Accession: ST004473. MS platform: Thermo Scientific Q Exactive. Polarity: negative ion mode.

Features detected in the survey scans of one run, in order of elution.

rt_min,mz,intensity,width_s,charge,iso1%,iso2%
2.96,138.876,1.8e5,12,-,-,-
2.96,276.978,1.3e5,5,-,-,-
2.96,276.932,1.3e5,6,-,-,-
2.96,241.031,1.0e5,5,-,-,-
2.96,128.999,9.8e4,6,-,-,-
2.96,108.902,9.8e4,7,-,-,-
2.96,241.073,9.3e4,39,-,-,-
2.96,329.923,8.2e4,6,-,-,-
2.96,110.899,7.8e4,6,-,-,-
2.96,130.996,7.2e4,6,-,-,-
2.96,257.925,6.8e4,6,-,-,-
2.96,309.102,6.8e4,7,-,-,-
2.96,92.025,6.7e4,20,-,-,-
2.96,313.095,6.3e4,5,-,-,-
2.96,278.975,5.8e4,5,-,-,-
2.96,259.921,4.3e4,6,-,-,-
2.96,142.051,3.9e4,52,-,-,-
2.96,178.051,3.7e4,5,-,-,-
2.97,330.919,4.1e5,6,1,19,37
2.97,312.909,3.3e5,7,1,19,37
2.97,96.922,3.0e5,9,-,-,-
2.97,173.004,2.2e5,7,-,-,-
2.97,130.957,2.1e5,6,-,-,-
2.97,172.040,2.1e5,5,-,-,-
2.97,132.900,2.1e5,9,-,-,-
2.97,136.878,1.9e5,20,-,-,-
2.97,115.004,1.9e5,7,-,-,-
2.97,88.004,9.7e4,12,-,-,-
2.97,132.954,8.5e4,6,-,-,-
2.97,300.968,8.3e4,6,-,-,-
2.97,140.873,7.7e4,20,-,-,-
2.97,171.056,7.7e4,5,-,-,-
2.97,197.808,7.0e4,4,-,-,-
2.97,311.912,6.7e4,7,-,-,-
2.97,195.033,6.6e4,5,-,-,-
2.97,446.106,5.8e4,4,-,-,-
2.97,204.015,5.4e4,4,-,-,-
2.97,172.098,5.1e4,6,-,-,-
2.97,141.046,4.4e4,4,-,-,-
2.97,226.145,4.4e4,5,-,-,-
2.97,153.031,4.3e4,13,-,-,-
2.97,222.991,4.1e4,5,-,-,-
2.97,221.053,4.1e4,7,-,-,-
2.97,214.988,3.7e4,5,-,-,-
2.98,98.967,3.7e5,12,-,-,-
2.98,175.001,7.7e4,7,-,-,-
2.98,242.104,7.4e4,5,-,-,-
2.98,130.015,7.3e4,5,-,-,-
2.98,155.911,5.1e4,4,-,-,-
2.98,195.811,4.8e4,4,-,-,-
2.98,840.576,4.1e4,6,-,-,-
2.98,170.082,3.9e4,7,-,-,-
2.99,152.884,1.9e5,9,-,-,-
2.99,150.887,1.7e5,10,-,-,-
2.99,127.015,8.7e4,50,-,-,-
2.99,154.881,6.8e4,10,-,-,-
2.99,225.026,5.6e4,6,-,-,-
2.99,212.840,5.4e4,6,-,-,-
2.99,80.940,3.8e4,17,-,-,-
3.00,162.842,2.3e5,7,-,-,-
3.00,164.839,2.3e5,7,-,-,-
3.00,182.930,1.0e5,6,-,-,-
3.00,164.838,9.0e4,7,-,-,-
3.00,166.835,8.5e4,7,-,-,-
3.00,266.804,7.9e4,7,-,-,-
3.00,220.971,7.3e4,9,-,-,-
3.00,184.927,4.5e4,5,-,-,-
3.01,209.934,2.3e5,11,1,13,38
3.01,268.801,1.3e5,7,-,-,-
3.01,252.979,1.2e5,13,-,-,-
3.01,270.798,8.6e4,7,-,-,-
3.01,125.900,4.0e4,22,-,-,-
3.02,250.982,3.3e5,12,-,-,-
3.02,286.912,2.8e5,12,-,-,-
3.02,194.906,2.7e5,20,-,-,-
3.02,252.884,2.6e5,16,-,-,-
3.02,254.882,2.6e5,15,-,-,-
3.02,232.925,2.5e5,16,-,-,-
3.02,209.949,1.4e5,7,-,-,-
3.02,142.020,1.2e5,20,-,-,-
3.02,288.909,1.2e5,15,-,-,-
3.02,166.837,6.3e4,9,-,-,-
3.02,212.929,5.2e4,11,-,-,-
3.02,293.029,5.1e4,15,-,-,-
3.02,195.906,4.2e4,17,-,-,-
3.02,233.924,3.7e4,15,-,-,-
3.03,157.997,8.1e4,7,-,-,-
3.03,122.025,6.7e4,24,-,-,-
3.03,287.912,5.0e4,11,-,-,-
3.03,191.859,4.9e4,12,-,-,-
3.04,158.125,9.2e4,7,-,-,-
3.05,118.970,8.4e4,21,-,-,-
3.05,236.953,5.1e4,19,-,-,-
3.06,116.973,2.3e5,21,-,-,-
3.06,166.984,1.5e5,22,-,-,-
3.06,189.862,8.7e4,11,-,-,-
3.06,95.010,7.3e4,13,-,-,-
3.06,76.959,6.8e4,30,-,-,-
3.06,217.003,4.6e4,14,-,-,-
3.06,116.035,4.2e4,47,-,-,-
3.07,105.038,3.7e5,28,-,-,-
3.07,235.954,3.5e5,19,-,-,-
3.07,167.066,2.2e5,33,-,-,-
3.07,74.962,1.8e5,28,-,-,-
3.07,196.994,1.0e5,22,-,-,-
3.07,117.075,9.4e4,45,-,-,-
3.07,294.931,4.2e4,14,-,-,-
3.07,77.015,3.7e4,36,-,-,-
3.08,115.040,4.0e5,59,-,-,-
3.08,278.001,7.5e4,18,-,-,-
3.08,156.965,6.1e4,17,-,-,-
3.08,296.929,4.6e4,14,-,-,-
3.08,330.862,4.5e4,12,-,-,-
3.08,332.860,3.9e4,14,-,-,-
3.09,157.998,1.5e5,4,-,-,-
3.09,313.931,4.5e4,16,-,-,-
3.10,142.917,2.0e5,16,-,-,-
3.10,198.892,7.2e4,16,-,-,-
3.10,120.020,5.4e4,46,-,-,-
3.10,114.056,4.4e4,54,-,-,-
3.10,134.918,3.8e4,19,-,-,-
3.11,96.977,1.7e5,47,-,-,-
3.11,156.991,1.1e5,27,-,-,-
3.12,74.024,8.7e4,42,-,-,-
3.12,118.952,3.8e4,24,-,-,-
3.13,130.061,1.1e5,27,-,-,-
3.13,227.087,9.1e4,30,-,-,-
3.13,151.061,6.4e4,56,-,-,-
3.13,142.996,4.5e4,20,-,-,-
3.13,99.047,4.0e4,32,-,-,-
3.13,80.894,3.7e4,20,-,-,-
3.13,155.947,3.7e4,18,-,-,-
3.14,113.022,1.2e5,17,-,-,-
3.14,123.902,8.0e4,26,-,-,-
3.14,132.921,4.5e4,22,-,-,-
3.14,102.056,3.9e4,29,-,-,-
3.15,157.998,3.0e5,5,-,-,-
3.15,138.876,1.3e5,7,-,-,-
3.15,94.951,8.0e4,13,-,-,-
3.15,100.986,6.9e4,18,-,-,-
3.15,180.926,6.4e4,14,-,-,-
3.16,200.889,5.0e4,15,-,-,-
3.16,96.985,4.6e4,44,-,-,-
3.18,82.041,4.5e4,25,-,-,-
3.19,158.125,4.3e5,5,-,-,-
3.19,154.948,2.7e5,24,-,-,-
3.19,95.010,7.7e4,8,-,-,-
3.19,125.036,5.7e4,54,-,-,-
3.20,108.996,3.1e5,23,-,-,-
3.20,181.009,7.5e4,14,-,-,-
3.20,176.984,6.2e4,28,-,-,-
3.20,232.979,4.7e4,26,-,-,-
3.20,107.036,4.5e4,5,-,-,-
3.21,172.958,3.9e5,27,-,-,-
3.21,106.041,3.9e5,5,-,-,-
3.21,132.057,5.4e4,4,-,-,-
3.21,91.030,4.6e4,10,-,-,-
3.21,113.036,3.8e4,78,-,-,-
3.21,97.041,3.7e4,27,-,-,-
3.22,94.951,6.7e4,19,-,-,-
3.22,173.957,4.5e4,21,-,-,-
3.23,157.053,1.2e5,6,-,-,-
3.25,121.014,5.4e4,40,-,-,-
3.25,195.089,4.3e4,31,-,-,-
3.25,316.880,3.8e4,26,-,-,-
3.26,159.128,7.2e4,8,-,-,-
3.27,169.017,6.0e4,28,-,-,-
3.28,72.993,5.6e4,45,-,-,-
3.28,157.995,3.8e4,5,-,-,-
3.28,85.974,3.7e4,37,-,-,-
3.29,156.999,6.5e4,63,-,-,-
3.31,157.053,1.7e5,4,-,-,-
3.31,95.010,7.1e4,21,-,-,-
3.31,158.081,3.9e4,14,-,-,-
3.32,163.040,4.0e5,20,-,-,-
3.32,158.083,8.1e4,12,-,-,-
3.33,190.087,1.9e5,17,1,18,-
3.35,188.035,6.8e4,22,-,-,-
3.35,169.041,6.4e4,50,-,-,-
3.35,145.042,4.8e4,22,-,-,-
3.36,159.058,2.7e5,27,-,-,-
3.37,176.072,2.8e5,24,-,-,-
3.37,156.046,1.2e5,27,-,-,-
3.37,164.043,4.9e4,16,-,-,-
3.37,110.036,4.1e4,6,-,-,-
3.38,157.053,2.2e5,5,-,-,-
3.38,361.065,1.0e5,15,-,-,-
3.38,72.009,6.4e4,87,-,-,-
3.38,188.018,5.4e4,24,-,-,-
3.39,159.000,1.1e5,25,-,-,-
3.39,218.082,8.8e4,23,-,-,-
3.39,146.052,6.3e4,20,-,-,-
3.39,96.009,5.2e4,60,-,-,-
3.39,299.202,4.1e4,22,-,-,-
3.42,144.100,1.7e5,10,-,-,-
3.42,159.128,1.1e5,19,-,-,-
3.43,160.065,1.5e5,25,-,-,-
3.44,388.878,4.9e4,28,-,-,-
3.44,188.952,4.8e4,14,-,-,-
3.44,190.949,4.2e4,9,-,-,-
3.44,130.019,3.8e4,25,-,-,-
3.45,215.083,7.1e4,24,-,-,-
3.45,160.061,3.7e4,25,-,-,-
3.46,132.045,1.3e5,52,-,-,-
3.46,169.077,9.5e4,24,-,-,-
3.46,177.906,3.8e4,48,-,-,-
3.46,225.026,3.7e4,40,-,-,-
3.47,157.053,2.0e5,4,-,-,-
3.47,234.981,9.9e4,142,-,-,-
3.47,122.025,4.5e4,5,-,-,-
3.47,297.103,4.2e4,19,-,-,-
3.48,257.240,8.4e4,4,-,-,-
3.49,311.296,9.6e4,46,-,-,-
3.50,248.998,9.8e4,13,-,-,-
3.51,144.101,1.7e5,8,-,-,-
3.52,143.991,1.6e5,9,-,-,-
3.52,283.114,7.3e4,8,-,-,-
3.52,200.047,5.8e4,40,-,-,-
3.52,177.075,3.8e4,20,-,-,-
3.53,164.035,3.5e5,14,-,-,-
3.53,285.271,1.1e5,19,-,-,-
3.53,255.365,1.0e5,9,-,-,-
3.53,414.302,9.6e4,14,-,-,-
3.53,255.104,8.7e4,5,-,-,-
3.53,283.418,6.6e4,11,-,-,-
3.53,95.011,5.0e4,15,-,-,-
3.53,300.968,4.6e4,43,-,-,-
3.54,442.333,6.3e4,15,-,-,-
3.56,279.233,3.4e5,21,1,21,-
3.56,92.051,1.5e5,11,-,-,-
3.56,143.990,1.5e5,8,-,-,-
3.56,165.041,9.3e4,14,-,-,-
3.56,146.061,1.1e5,18,-,-,-
3.56,211.036,8.2e4,25,-,-,-
3.56,120.045,7.7e4,29,-,-,-
3.56,270.252,7.6e4,21,-,-,-
3.56,137.987,7.3e4,21,-,-,-
3.57,255.102,1.4e5,10,1,19,-
3.57,447.135,5.9e4,12,-,-,-
3.57,297.280,4.4e4,20,-,-,-
3.57,200.093,3.7e4,16,-,-,-
3.58,267.233,1.8e5,39,-,-,-
3.58,122.025,4.7e4,7,-,-,-
3.61,283.416,6.7e4,8,-,-,-
3.61,313.909,5.1e4,42,-,-,-
3.61,264.009,1.6e5,14,-,-,-
3.61,314.130,6.9e4,21,-,-,-
3.61,268.236,4.6e4,19,-,-,-
3.62,74.024,4.7e4,6,-,-,-
3.63,124.052,4.7e4,8,-,-,-
3.63,107.036,3.8e4,20,-,-,-
3.66,257.240,1.6e5,12,-,-,-
3.66,181.018,1.1e5,33,-,-,-
3.67,331.919,6.2e4,37,-,-,-
3.68,312.909,2.1e5,41,-,-,-
3.68,314.906,9.0e4,40,-,-,-
3.68,165.041,8.9e4,4,-,-,-
3.68,315.254,8.6e4,18,-,-,-
3.68,90.035,4.1e4,27,-,-,-
3.68,267.091,3.9e4,48,-,-,-
3.72,157.998,3.5e5,4,-,-,-
3.72,257.240,1.6e5,7,-,-,-
3.72,255.104,1.4e5,10,-,-,-
3.72,239.202,1.3e5,32,1,15,-
3.72,143.991,7.4e4,11,-,-,-
3.72,221.155,7.0e4,31,-,-,-
3.73,329.153,6.8e4,17,-,-,-
3.73,311.912,5.8e4,40,-,-,-
3.74,249.052,2.9e5,22,-,-,-
3.75,157.998,3.7e5,11,-,-,-
3.75,397.333,4.8e4,23,-,-,-
3.75,119.035,3.7e4,72,-,-,-
3.76,118.030,1.4e5,33,-,-,-
3.76,294.179,9.7e4,14,-,-,-
3.76,183.066,8.7e4,34,-,-,-
3.77,258.921,2.2e5,42,-,-,-
3.77,236.106,7.8e4,18,-,-,-
3.77,250.055,3.9e4,28,-,-,-
3.77,277.181,3.7e4,24,-,-,-
3.79,94.951,4.8e4,15,-,-,-
3.80,257.925,5.7e4,36,-,-,-
3.83,225.186,1.4e5,24,-,-,-
3.83,105.979,5.9e4,13,-,-,-
3.84,179.035,1.4e5,26,-,-,-
3.84,223.029,1.0e5,36,-,-,-
3.84,158.127,8.3e4,20,-,-,-
3.84,181.077,7.3e4,14,-,-,-
3.84,395.390,4.0e4,22,-,-,-
3.85,118.005,4.7e4,91,-,-,-
3.85,346.260,4.1e4,15,-,-,-
3.86,74.024,4.0e4,21,-,-,-
3.87,157.998,2.2e5,5,-,-,-
3.87,95.010,4.0e4,16,-,-,-
3.87,369.301,3.8e4,27,-,-,-
3.88,158.125,2.6e5,7,-,-,-
3.88,213.015,8.0e4,37,-,-,-
3.88,100.946,7.9e4,25,-,-,-
3.89,186.104,1.5e5,65,-,-,-
3.89,241.073,1.5e5,5,-,-,-
3.89,239.060,1.3e5,25,-,-,-
3.89,134.025,1.3e5,28,-,-,-
3.89,205.160,9.6e4,26,-,-,-
3.89,339.927,5.4e4,32,-,-,-
3.89,214.189,4.0e4,18,-,-,-
3.89,282.073,3.8e4,11,-,-,-
3.90,182.046,1.0e5,7,-,-,-
3.90,87.003,3.8e4,25,-,-,-
3.91,119.947,4.1e5,67,-,-,-
3.91,165.041,1.4e5,20,-,-,-
3.91,191.108,1.0e5,40,-,-,-
3.91,160.954,6.3e4,42,-,-,-
3.91,341.270,4.3e4,23,-,-,-
3.92,121.944,1.4e5,67,-,-,-
3.92,145.087,1.1e5,17,-,-,-
3.92,182.989,4.3e4,49,-,-,-
3.92,459.327,3.8e4,39,-,-,-
3.92,215.052,3.7e4,36,-,-,-
3.93,213.186,2.3e5,20,-,-,-
3.93,107.050,1.0e5,22,-,-,-
3.93,683.584,5.6e4,24,1,43,-
3.93,381.374,4.6e4,27,-,-,-
3.93,136.017,4.4e4,83,-,-,-
3.94,162.056,2.3e5,14,-,-,-
3.94,108.022,8.9e4,22,-,-,-
3.94,339.327,4.7e4,21,-,-,-
3.94,313.079,4.4e4,22,-,-,-
3.94,259.921,4.1e4,35,-,-,-
3.94,487.328,4.0e4,14,-,-,-
3.94,119.976,3.7e4,34,-,-,-
3.95,330.919,2.7e5,35,-,-,-
3.95,81.046,1.7e5,52,-,-,-
3.95,276.932,9.4e4,38,-,-,-
3.95,391.289,8.3e4,15,-,-,-
3.95,298.157,7.4e4,27,-,-,-
3.95,329.923,6.7e4,34,-,-,-
3.95,309.280,5.0e4,14,-,-,-
3.95,365.118,4.3e4,9,-,-,-
3.96,115.007,1.2e5,53,-,-,-
3.96,136.048,7.4e4,21,-,-,-
3.96,87.003,3.8e4,7,-,-,-
3.97,396.349,1.9e5,22,1,26,-
3.97,332.916,1.1e5,37,-,-,-
3.97,255.104,7.1e4,12,-,-,-
3.97,249.088,6.9e4,10,-,-,-
3.97,276.978,6.8e4,36,-,-,-
3.97,266.151,6.5e4,19,-,-,-
3.97,328.109,5.7e4,10,-,-,-
3.98,214.109,1.4e5,8,-,-,-
3.98,512.269,8.6e4,11,1,27,-
3.98,337.312,4.8e4,15,-,-,-
3.98,133.077,3.9e4,36,-,-,-
3.98,122.976,3.8e4,26,-,-,-
3.98,283.113,3.7e4,25,-,-,-
4.00,187.098,1.1e5,19,-,-,-
4.00,110.976,1.0e5,25,-,-,-
4.00,367.358,9.0e4,47,-,-,-
4.00,401.088,7.8e4,11,-,-,-
4.00,353.201,5.7e4,16,-,-,-
4.00,329.153,5.1e4,7,-,-,-
4.00,106.981,4.3e4,11,-,-,-
4.00,163.113,4.1e4,22,-,-,-
4.00,170.997,4.1e4,17,-,-,-
4.00,131.038,4.0e4,9,-,-,-
4.00,152.002,3.9e4,10,-,-,-
4.00,337.206,3.7e4,20,-,-,-
4.00,321.211,3.7e4,24,-,-,-
4.01,297.244,3.2e5,13,1,20,-
4.01,248.973,2.3e5,61,-,-,-
4.01,185.155,2.3e5,12,1,14,-
4.01,421.227,1.5e5,21,1,23,-
4.01,293.180,1.5e5,18,-,-,-
4.01,132.082,1.5e5,7,-,-,-
4.01,203.083,1.1e5,8,-,-,-
4.01,141.011,9.9e4,27,-,-,-
4.01,300.115,9.1e4,6,-,-,-
4.01,191.980,8.1e4,6,-,-,-
4.01,167.035,6.5e4,14,-,-,-
4.01,108.046,6.5e4,17,-,-,-
4.01,215.119,6.3e4,10,-,-,-
4.01,279.164,6.2e4,26,-,-,-
4.01,241.039,5.1e4,4,-,-,-
4.01,196.025,4.9e4,43,-,-,-
4.01,147.012,4.7e4,14,-,-,-
4.01,141.046,4.7e4,18,-,-,-
4.01,205.062,4.3e4,10,-,-,-
4.01,243.054,4.2e4,6,-,-,-
4.01,213.964,4.0e4,41,-,-,-
4.02,98.949,2.7e5,20,-,-,-
4.02,393.278,1.6e5,9,1,23,28
4.02,84.009,1.4e5,9,-,-,-
4.02,295.228,1.2e5,9,-,-,-
4.02,173.004,1.2e5,7,-,-,-
4.02,365.247,1.1e5,10,-,-,-
4.02,309.175,9.0e4,27,-,-,-
4.02,143.062,8.5e4,15,-,-,-
4.02,248.080,8.0e4,15,-,-,-
4.02,248.033,7.7e4,5,-,-,-
4.02,150.056,7.7e4,11,-,-,-
4.02,367.244,7.0e4,8,-,-,-
4.02,181.992,6.6e4,19,-,-,-
